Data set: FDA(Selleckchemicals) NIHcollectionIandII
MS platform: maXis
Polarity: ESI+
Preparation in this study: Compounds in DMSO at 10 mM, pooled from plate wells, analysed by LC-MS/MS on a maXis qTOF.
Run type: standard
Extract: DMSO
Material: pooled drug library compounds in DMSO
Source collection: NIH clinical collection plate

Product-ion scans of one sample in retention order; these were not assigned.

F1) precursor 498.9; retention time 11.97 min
|| mz || Rel. Int. ||
|| 95.3 || 4 ||
|| 139.1 || 5 ||
|| 159.0 || 13 ||
|| 227.0 || 100 ||
|| 228.0 || 12 ||
|| 294.9 || 14 ||
|| 362.9 || 17 ||
|| 430.9 || 12 ||
|| 431.9 || 5 ||
|| 498.9 || 4 ||

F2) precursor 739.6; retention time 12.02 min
|| mz || Rel. Int. ||
|| 79.5 || 12 ||
|| 159.0 || 17 ||
|| 227.0 || 48 ||
|| 243.9 || 10 ||
|| 362.9 || 12 ||
|| 409.2 || 10 ||
|| 430.9 || 12 ||
|| 469.9 || 10 ||
|| 498.9 || 12 ||
|| 702.9 || 14 ||
|| 734.9 || 13 ||
|| 735.5 || 11 ||
|| 737.6 || 28 ||
|| 739.6 || 100 ||

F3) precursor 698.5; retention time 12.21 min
|| mz || Rel. Int. ||
|| 159.0 || 20 ||
|| 227.0 || 100 ||
|| 362.9 || 18 ||
|| 430.9 || 36 ||
|| 498.9 || 24 ||
|| 558.9 || 8 ||
|| 566.9 || 17 ||
|| 634.9 || 9 ||
|| 693.5 || 8 ||
|| 694.7 || 7 ||
|| 695.5 || 7 ||
|| 695.6 || 13 ||
|| 698.5 || 41 ||
|| 698.7 || 8 ||

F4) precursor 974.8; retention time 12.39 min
|| mz || Rel. Int. ||
|| 159.0 || 14 ||
|| 227.0 || 100 ||
|| 294.9 || 16 ||
|| 362.9 || 37 ||
|| 430.9 || 24 ||
|| 498.9 || 8 ||
|| 566.9 || 14 ||
|| 634.9 || 9 ||
|| 702.9 || 23 ||
|| 703.9 || 8 ||
|| 770.9 || 16 ||
|| 838.8 || 18 ||
|| 906.8 || 6 ||
|| 974.7 || 7 ||

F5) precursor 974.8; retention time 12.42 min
|| mz || Rel. Int. ||
|| 159.0 || 14 ||
|| 227.0 || 100 ||
|| 242.9 || 12 ||
|| 362.9 || 30 ||
|| 363.9 || 12 ||
|| 430.9 || 36 ||
|| 498.9 || 16 ||
|| 566.9 || 13 ||
|| 634.9 || 14 ||
|| 702.9 || 24 ||
|| 770.9 || 25 ||
|| 771.9 || 9 ||
|| 838.8 || 19 ||
|| 906.8 || 12 ||

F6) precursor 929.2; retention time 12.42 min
|| mz || Rel. Int. ||
|| 152.0 || 10 ||
|| 226.9 || 20 ||
|| 227.0 || 20 ||
|| 266.0 || 7 ||
|| 384.1 || 8 ||
|| 390.0 || 7 ||
|| 498.9 || 7 ||
|| 574.9 || 7 ||
|| 702.9 || 6 ||
|| 787.8 || 7 ||
|| 805.3 || 8 ||
|| 860.8 || 7 ||
|| 927.5 || 7 ||
|| 929.2 || 100 ||

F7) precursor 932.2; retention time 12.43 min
|| mz || Rel. Int. ||
|| 159.0 || 22 ||
|| 179.1 || 9 ||
|| 226.9 || 25 ||
|| 299.1 || 9 ||
|| 352.9 || 10 ||
|| 362.9 || 14 ||
|| 387.9 || 9 ||
|| 498.9 || 15 ||
|| 795.8 || 11 ||
|| 891.6 || 9 ||
|| 929.2 || 100 ||
|| 929.7 || 26 ||
|| 930.2 || 87 ||
|| 932.2 || 53 ||

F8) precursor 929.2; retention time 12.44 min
|| mz || Rel. Int. ||
|| 227.0 || 16 ||
|| 263.1 || 9 ||
|| 312.3 || 7 ||
|| 403.0 || 7 ||
|| 430.9 || 9 ||
|| 432.1 || 8 ||
|| 435.2 || 8 ||
|| 540.9 || 9 ||
|| 723.6 || 7 ||
|| 736.8 || 7 ||
|| 852.3 || 7 ||
|| 925.6 || 10 ||
|| 928.8 || 9 ||
|| 929.2 || 100 ||

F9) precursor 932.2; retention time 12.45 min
|| mz || Rel. Int. ||
|| 111.1 || 12 ||
|| 159.0 || 15 ||
|| 227.0 || 26 ||
|| 271.0 || 9 ||
|| 296.9 || 9 ||
|| 319.0 || 9 ||
|| 466.8 || 10 ||
|| 636.4 || 12 ||
|| 692.9 || 9 ||
|| 929.2 || 62 ||
|| 929.6 || 10 ||
|| 929.7 || 66 ||
|| 930.2 || 100 ||
|| 932.2 || 55 ||

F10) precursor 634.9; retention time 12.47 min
|| mz || Rel. Int. ||
|| 73.7 || 8 ||
|| 116.4 || 9 ||
|| 122.3 || 8 ||
|| 159.0 || 40 ||
|| 160.0 || 9 ||
|| 227.0 || 100 ||
|| 229.0 || 18 ||
|| 294.9 || 8 ||
|| 362.9 || 72 ||
|| 430.9 || 97 ||
|| 431.9 || 12 ||
|| 498.9 || 24 ||
|| 566.9 || 13 ||
|| 590.1 || 8 ||

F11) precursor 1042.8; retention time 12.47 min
|| mz || Rel. Int. ||
|| 159.0 || 12 ||
|| 227.0 || 100 ||
|| 294.9 || 25 ||
|| 362.9 || 61 ||
|| 363.9 || 11 ||
|| 430.9 || 46 ||
|| 566.9 || 10 ||
|| 634.9 || 11 ||
|| 770.8 || 31 ||
|| 838.8 || 30 ||
|| 906.8 || 24 ||
|| 907.8 || 11 ||
|| 974.8 || 10 ||
|| 974.8 || 13 ||

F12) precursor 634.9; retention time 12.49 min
|| mz || Rel. Int. ||
|| 159.0 || 50 ||
|| 160.0 || 8 ||
|| 227.0 || 91 ||
|| 228.0 || 7 ||
|| 294.9 || 18 ||
|| 362.9 || 94 ||
|| 363.9 || 9 ||
|| 364.9 || 13 ||
|| 430.9 || 100 ||
|| 431.9 || 8 ||
|| 432.9 || 17 ||
|| 498.9 || 13 ||
|| 566.9 || 12 ||
|| 634.9 || 7 ||

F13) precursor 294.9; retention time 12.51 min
|| mz || Rel. Int. ||
|| 46.7 || 10 ||
|| 91.0 || 9 ||
|| 123.1 || 6 ||
|| 159.0 || 100 ||
|| 160.0 || 7 ||
|| 226.9 || 7 ||
|| 227.0 || 64 ||
|| 244.1 || 8 ||
|| 269.9 || 6 ||
|| 271.9 || 6 ||
|| 293.1 || 9 ||
|| 293.2 || 9 ||
|| 293.2 || 5 ||

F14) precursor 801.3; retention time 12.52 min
|| mz || Rel. Int. ||
|| 159.0 || 12 ||
|| 226.9 || 100 ||
|| 352.9 || 10 ||
|| 362.9 || 21 ||
|| 430.9 || 19 ||
|| 498.9 || 28 ||
|| 566.9 || 14 ||
|| 570.7 || 10 ||
|| 634.9 || 11 ||
|| 733.3 || 26 ||
|| 770.8 || 22 ||
|| 771.8 || 10 ||
|| 799.2 || 17 ||
|| 801.3 || 27 ||
